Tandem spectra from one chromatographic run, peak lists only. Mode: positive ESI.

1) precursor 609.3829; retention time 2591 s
m/z (Th)	RA [%]
184.0733	100
104.1071	53
185.0769	22
591.4550	12
229.1612	6
605.6943	6
400.1600	5
330.2822	5
395.9004	5
369.0632	5
345.9123	5

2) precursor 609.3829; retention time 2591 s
m/z (Th)	RA [%]
355.1205	100
549.3091	55
591.5475	38
501.3811	36
563.2413	26
221.1546	24
463.3535	23
593.1650	23
484.4284	23
546.6920	21
329.1330	19
573.4042	18
361.4415	17
535.4467	13

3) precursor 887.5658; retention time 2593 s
m/z (Th)	RA [%]
887.5702	100
869.6151	21
627.6877	20
802.4556	18
700.5431	11
623.3116	8
851.5317	8
829.1868	7
874.1394	7
684.4755	7
325.3312	7
545.3685	6
789.7101	6
468.3475	6

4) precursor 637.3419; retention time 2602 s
m/z (Th)	RA [%]
637.3412	100
431.1748	49
184.0731	22
367.2032	16
311.1403	10
375.1119	8
337.1924	6
281.1302	4
385.2138	4
185.0770	3
255.0779	2
353.1870	2
297.1235	2
293.1292	1

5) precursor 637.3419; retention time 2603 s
m/z (Th)	RA [%]
431.1457	100
375.0521	31
581.2027	15
367.1842	9
311.2378	5
417.1513	4
315.1567	3
385.1732	2
375.8463	2

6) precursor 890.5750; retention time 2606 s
m/z (Th)	RA [%]
287.0258	100
872.4481	35
803.5908	29
873.7883	25
630.5523	19
648.5504	16
636.2107	13
858.8914	12
791.5359	12
287.9050	12
745.6870	11
700.3530	11
854.3341	10
716.7228	10

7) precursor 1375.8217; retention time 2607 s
m/z (Th)	RA [%]
1331.5228	100
1313.9827	70
1330.5876	67
1348.4615	58
1357.8994	54
944.1376	48
700.5454	44
1332.3318	44
1322.0171	40
891.8517	40
701.5820	38
900.5471	37
675.8673	37
1341.7928	31

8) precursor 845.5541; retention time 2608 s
m/z (Th)	RA [%]
264.2681	100
265.2721	78
184.0733	50
252.2695	15
521.5137	12
407.2532	8
505.5246	8
115.0482	7
253.2744	7
258.2203	7
129.9182	7
822.4648	7
242.9361	7
194.1365	6

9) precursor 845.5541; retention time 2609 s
m/z (Th)	RA [%]
503.5230	100
585.5653	79
521.6149	72
264.2491	57
502.5379	43
520.5369	37
265.3046	36
505.4220	27
660.6793	22
563.6843	12
490.4341	11
827.6000	9
809.5996	8
758.5586	8

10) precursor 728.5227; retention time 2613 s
m/z (Th)	RA [%]
184.0196	100
670.2690	40
655.4253	23
711.1227	14
474.5014	13
184.9729	13
673.3262	11
548.7441	10
587.6886	9
563.8604	8
598.6718	7
410.0710	7
667.9225	6
368.1615	6

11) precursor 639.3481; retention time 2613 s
m/z (Th)	RA [%]
639.3472	100
432.1780	12
433.1808	11
431.1742	5
368.2066	4
369.2090	3
312.1443	2
376.1160	2
311.1404	2
377.1183	2
338.1958	2
367.2025	1
313.1468	1
375.1102	1

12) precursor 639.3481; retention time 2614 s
m/z (Th)	RA [%]
433.2007	100
432.2000	88
376.1169	44
377.1194	35
431.2339	34
375.1344	23
355.2617	16
354.2596	14
368.2940	13
369.2957	12
353.2338	12
299.1526	10
583.3937	9
298.1078	9

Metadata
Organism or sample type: Homo sapiens
Acquired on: LTQ Orbitrap Velos
Treatment: pandemic H1N1 influenza virus (Cal04)
Material: cultured lung cells, lipid extract
Extract: MPLEx chloroform/methanol, organic phase (lipids)
Method: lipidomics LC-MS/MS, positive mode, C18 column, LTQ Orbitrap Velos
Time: 12 h
Strain: Calu-3
Data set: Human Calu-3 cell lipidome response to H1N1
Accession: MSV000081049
